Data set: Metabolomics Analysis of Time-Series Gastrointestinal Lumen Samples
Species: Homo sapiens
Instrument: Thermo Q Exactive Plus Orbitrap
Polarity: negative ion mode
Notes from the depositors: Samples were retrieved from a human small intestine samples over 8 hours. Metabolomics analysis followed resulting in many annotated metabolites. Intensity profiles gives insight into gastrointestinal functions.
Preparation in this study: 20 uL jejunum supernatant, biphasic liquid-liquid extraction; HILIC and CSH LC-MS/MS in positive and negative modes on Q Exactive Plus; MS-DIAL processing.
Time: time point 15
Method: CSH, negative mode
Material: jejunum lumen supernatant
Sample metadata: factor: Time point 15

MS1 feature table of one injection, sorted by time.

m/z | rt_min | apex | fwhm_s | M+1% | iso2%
226.0895 | 2.18 | 1.0e5 | 2 | - | -
474.8518 | 2.18 | 1.0e5 | 2 | - | -
158.9738 | 2.19 | 8.7e5 | 25 | - | -
331.2660 | 2.19 | 8.2e5 | 10 | - | -
568.3599 | 2.19 | 5.8e5 | 3 | 29 | -
212.0549 | 2.19 | 2.9e5 | 15 | - | -
664.3786 | 2.19 | 2.8e5 | 2 | - | -
135.0342 | 2.19 | 2.5e5 | 18 | - | -
419.2547 | 2.19 | 1.6e5 | 3 | - | -
558.3302 | 2.19 | 1.6e5 | 3 | - | -
220.0188 | 2.19 | 1.6e5 | 4 | - | -
297.1516 | 2.19 | 1.4e5 | 5 | - | -
118.0281 | 2.19 | 1.4e5 | 7 | - | -
159.9740 | 2.19 | 1.2e5 | 4 | - | -
265.1466 | 2.19 | 1.1e5 | 5 | - | -
197.0471 | 2.19 | 1.1e5 | 5 | - | -
175.9516 | 2.19 | 9.5e4 | 9 | - | -
561.3775 | 2.19 | 7.9e5 | 3 | 34 | -
139.0054 | 2.19 | 4.8e5 | 4 | - | -
377.2711 | 2.20 | 7.0e5 | 5 | 22 | -
293.1747 | 2.20 | 5.1e5 | 5 | 21 | -
212.0924 | 2.20 | 3.9e5 | 21 | - | -
715.5313 | 2.20 | 3.2e5 | 3 | - | -
463.3262 | 2.20 | 2.6e5 | 4 | - | -
298.1287 | 2.20 | 1.3e5 | 5 | - | -
396.2741 | 2.21 | 4.2e5 | 3 | - | -
234.9744 | 2.21 | 3.6e5 | 21 | - | -
419.2773 | 2.21 | 2.9e5 | 3 | - | -
210.0583 | 2.21 | 1.9e5 | 12 | - | -
201.0240 | 2.21 | 1.3e5 | 5 | - | -
659.5233 | 2.21 | 6.8e5 | 2 | 54 | -
487.3371 | 2.21 | 3.6e5 | 3 | 17 | -
405.2260 | 2.21 | 3.1e5 | 2 | - | -
126.9996 | 2.21 | 3.0e5 | 9 | - | -
244.0634 | 2.21 | 2.5e5 | 20 | - | -
505.3731 | 2.21 | 2.2e5 | 6 | - | -
332.2692 | 2.21 | 2.0e5 | 3 | - | -
198.0579 | 2.21 | 2.0e5 | 22 | - | -
166.0313 | 2.21 | 2.0e5 | 12 | - | -
282.2508 | 2.21 | 1.8e5 | 5 | - | -
637.5212 | 2.21 | 1.8e5 | 3 | - | -
562.3107 | 2.21 | 1.7e5 | 3 | - | -
373.2341 | 2.21 | 1.6e5 | 2 | - | -
433.3326 | 2.21 | 1.5e5 | 2 | - | -
236.9701 | 2.21 | 1.5e5 | 12 | - | -
401.2348 | 2.22 | 7.5e5 | 3 | 21 | 109
387.2502 | 2.22 | 6.8e5 | 4 | 31 | -
479.2118 | 2.22 | 3.8e5 | 2 | - | -
463.2925 | 2.22 | 2.8e5 | 4 | - | -
392.3050 | 2.22 | 1.3e5 | 2 | - | -
406.3208 | 2.23 | 9.7e5 | 3 | 30 | -
384.2731 | 2.23 | 1.4e5 | 2 | - | -
382.2761 | 2.24 | 3.8e5 | 3 | - | -
156.9419 | 2.25 | 2.7e5 | 21 | - | -
215.0812 | 2.25 | 1.1e5 | 2 | - | -
401.2893 | 2.25 | 5.9e5 | 3 | 28 | -
184.0420 | 2.25 | 3.1e5 | 21 | - | -
377.2446 | 2.25 | 2.3e5 | 3 | - | -
213.1349 | 2.25 | 1.5e5 | 6 | - | -
200.9482 | 2.25 | 1.1e5 | 3 | - | -
434.8595 | 2.25 | 9.9e4 | 5 | - | -
218.0051 | 2.26 | 1.5e5 | 10 | - | -
393.2936 | 2.26 | 1.2e5 | 2 | - | -
292.8903 | 2.27 | 2.7e5 | 6 | - | -
418.9114 | 2.27 | 1.2e5 | 2 | - | -
335.0761 | 2.27 | 1.2e5 | 4 | - | -
212.1274 | 2.27 | 9.2e5 | 2 | - | -
234.9196 | 2.27 | 3.0e5 | 6 | - | -
353.0865 | 2.27 | 1.6e5 | 5 | - | -
209.9331 | 2.27 | 1.3e5 | 5 | - | -
215.0085 | 2.27 | 1.1e5 | 4 | - | -
352.9275 | 2.27 | 9.4e4 | 8 | - | -
212.0548 | 2.28 | 3.4e5 | 7 | - | -
233.9228 | 2.28 | 2.1e5 | 5 | - | -
116.9708 | 2.28 | 1.7e5 | 4 | - | -
141.9809 | 2.28 | 9.7e4 | 4 | - | -
242.9842 | 2.28 | 9.4e4 | 12 | - | -
286.9107 | 2.29 | 5.7e5 | 4 | - | -
310.9009 | 2.29 | 2.4e5 | 4 | - | -
288.9077 | 2.30 | 2.6e5 | 4 | - | -
202.9443 | 2.30 | 2.0e5 | 5 | - | -
140.9815 | 2.30 | 9.6e4 | 5 | - | -
114.9346 | 2.30 | 1.4e5 | 8 | - | -
141.0181 | 2.30 | 1.0e5 | 3 | - | -
354.2381 | 2.31 | 3.3e5 | 3 | - | -
156.0108 | 2.32 | 7.4e5 | 35 | - | -
340.2533 | 2.32 | 5.9e5 | 2 | - | -
324.2226 | 2.32 | 5.3e5 | 4 | - | -
536.4718 | 2.32 | 4.2e5 | 2 | - | -
356.2138 | 2.32 | 4.1e5 | 4 | - | -
313.1905 | 2.33 | 9.0e5 | 4 | - | -
176.9477 | 2.34 | 8.0e5 | 4 | - | -
212.0135 | 2.34 | 5.5e5 | 3 | - | -
254.1135 | 2.34 | 9.8e5 | 3 | - | -
602.5398 | 2.34 | 8.0e5 | 3 | - | -
293.1744 | 2.34 | 7.3e5 | 3 | - | -
413.2206 | 2.34 | 6.9e5 | 5 | - | -
315.2530 | 2.34 | 5.4e5 | 3 | - | -
127.8679 | 2.34 | 4.3e5 | 2 | - | -
319.2447 | 2.34 | 3.7e5 | 5 | - | -
431.1924 | 2.34 | 2.9e5 | 6 | - | -
609.4390 | 2.35 | 4.5e5 | 3 | - | -
171.1011 | 2.35 | 2.5e5 | 10 | - | -
429.1963 | 2.36 | 8.0e5 | 7 | - | -
317.2486 | 2.36 | 6.6e5 | 2 | - | -
393.2663 | 2.36 | 6.3e5 | 4 | - | -
256.3133 | 2.36 | 7.0e5 | 2 | - | -
283.2630 | 2.38 | 5.4e5 | 28 | - | -
597.5080 | 2.38 | 3.9e5 | 2 | - | -
455.3512 | 2.39 | 2.9e5 | 3 | - | -
156.9957 | 2.39 | 2.7e5 | 1 | - | -
377.2447 | 2.39 | 1.6e5 | 3 | - | -
137.0258 | 2.40 | 3.9e5 | 6 | - | -
234.9195 | 2.40 | 2.7e5 | 8 | - | -
280.2352 | 2.40 | 1.8e5 | 2 | - | -
202.9443 | 2.40 | 1.6e5 | 7 | - | -
114.9346 | 2.40 | 1.5e5 | 2 | - | -
156.9419 | 2.41 | 2.5e5 | 8 | - | -
469.2641 | 2.41 | 1.7e5 | 7 | - | -
213.0205 | 2.41 | 1.4e5 | 8 | - | -
233.9229 | 2.42 | 2.1e5 | 6 | - | -
135.0342 | 2.42 | 2.1e5 | 7 | - | -
174.9522 | 2.42 | 8.7e5 | 34 | - | -
173.9560 | 2.42 | 4.3e5 | 8 | - | -
284.2667 | 2.42 | 1.5e5 | 4 | - | -
148.1115 | 2.42 | 1.2e5 | 7 | - | -
267.2319 | 2.42 | 1.2e5 | 4 | - | -
292.8903 | 2.43 | 2.5e5 | 7 | - | -
166.0313 | 2.43 | 1.7e5 | 8 | - | -
287.9104 | 2.43 | 1.2e5 | 3 | - | -
336.9086 | 2.43 | 1.1e5 | 5 | - | -
286.9107 | 2.44 | 5.5e5 | 7 | - | -
374.8932 | 2.44 | 1.7e5 | 7 | - | -
159.9740 | 2.44 | 1.1e5 | 7 | - | -
212.0144 | 2.44 | 9.5e5 | 3 | - | -
232.9780 | 2.44 | 4.0e5 | 9 | - | -
155.9453 | 2.44 | 3.1e5 | 8 | - | -
314.9265 | 2.44 | 3.0e5 | 7 | - | -
126.9996 | 2.44 | 3.0e5 | 10 | - | -
184.0420 | 2.44 | 2.9e5 | 8 | - | -
254.9598 | 2.44 | 2.6e5 | 8 | - | -
262.0199 | 2.44 | 1.8e5 | 7 | - | -
418.9117 | 2.44 | 1.1e5 | 2 | - | -
415.3053 | 2.44 | 1.1e5 | 6 | - | -
310.9009 | 2.45 | 2.4e5 | 7 | - | -
142.9773 | 2.45 | 2.3e5 | 8 | - | -
210.0583 | 2.45 | 1.7e5 | 7 | - | -
212.1025 | 2.45 | 1.3e5 | 6 | - | -
336.9629 | 2.45 | 1.1e5 | 5 | - | -
215.0033 | 2.46 | 3.2e5 | 7 | - | -
212.9263 | 2.46 | 2.0e5 | 7 | - | -
292.9448 | 2.46 | 1.9e5 | 6 | - | -
198.0579 | 2.46 | 1.8e5 | 8 | - | -
213.1316 | 2.46 | 1.2e5 | 5 | - | -
139.0054 | 2.47 | 2.9e5 | 5 | - | -
163.1112 | 2.47 | 1.7e5 | 8 | - | -
353.0866 | 2.47 | 1.5e5 | 7 | - | -
396.9292 | 2.47 | 1.4e5 | 5 | - | -
218.0051 | 2.47 | 1.4e5 | 6 | - | -
414.8859 | 2.47 | 1.4e5 | 6 | - | -
220.0189 | 2.47 | 1.4e5 | 4 | - | -
445.2199 | 2.47 | 1.3e5 | 7 | - | -
209.9331 | 2.47 | 1.3e5 | 7 | - | -
116.9708 | 2.48 | 2.6e5 | 5 | - | -
246.9801 | 2.48 | 1.4e5 | 7 | - | -
116.9269 | 2.48 | 1.3e5 | 5 | - | -
358.9446 | 2.48 | 1.3e5 | 4 | - | -
124.9667 | 2.48 | 1.3e5 | 7 | - | -
335.0761 | 2.48 | 1.2e5 | 3 | - | -
118.9679 | 2.48 | 1.1e5 | 5 | - | -
144.9730 | 2.48 | 9.8e4 | 3 | - | -
244.0635 | 2.48 | 3.0e5 | 9 | - | -
288.9076 | 2.48 | 2.3e5 | 7 | - | -
299.0049 | 2.48 | 1.7e5 | 6 | - | -
202.9860 | 2.48 | 1.4e5 | 7 | - | -
223.0189 | 2.48 | 1.1e5 | 6 | - | -
236.9702 | 2.48 | 1.1e5 | 6 | - | -
118.0281 | 2.48 | 1.1e5 | 6 | - | -
141.9809 | 2.48 | 1.0e5 | 2 | - | -
439.3046 | 2.49 | 2.1e5 | 3 | - | -
415.2603 | 2.49 | 1.3e5 | 2 | - | -
114.9346 | 2.49 | 1.1e5 | 3 | - | -
227.2004 | 2.49 | 1.0e5 | 7 | - | -
215.0085 | 2.49 | 9.1e4 | 7 | - | -
212.0890 | 2.50 | 6.8e5 | 36 | - | -
369.2390 | 2.50 | 3.5e5 | 10 | 33 | -
234.9744 | 2.50 | 2.8e5 | 10 | - | -
325.1831 | 2.50 | 1.3e5 | 8 | - | -
332.2685 | 2.50 | 1.1e5 | 2 | - | -
199.1691 | 2.50 | 1.0e5 | 2 | - | -
197.0471 | 2.51 | 1.2e5 | 1 | - | -
455.2119 | 2.51 | 8.1e5 | 3 | - | -
368.2457 | 2.51 | 3.4e5 | 4 | - | -
212.0924 | 2.51 | 3.2e5 | 8 | - | -
156.9957 | 2.51 | 2.7e5 | 3 | - | -
135.0342 | 2.51 | 2.2e5 | 3 | - | -
140.9996 | 2.52 | 6.9e5 | 30 | - | -
365.2298 | 2.52 | 3.3e5 | 2 | - | -
445.2530 | 2.53 | 7.9e5 | 2 | - | -
339.2056 | 2.53 | 7.7e5 | 2 | - | -
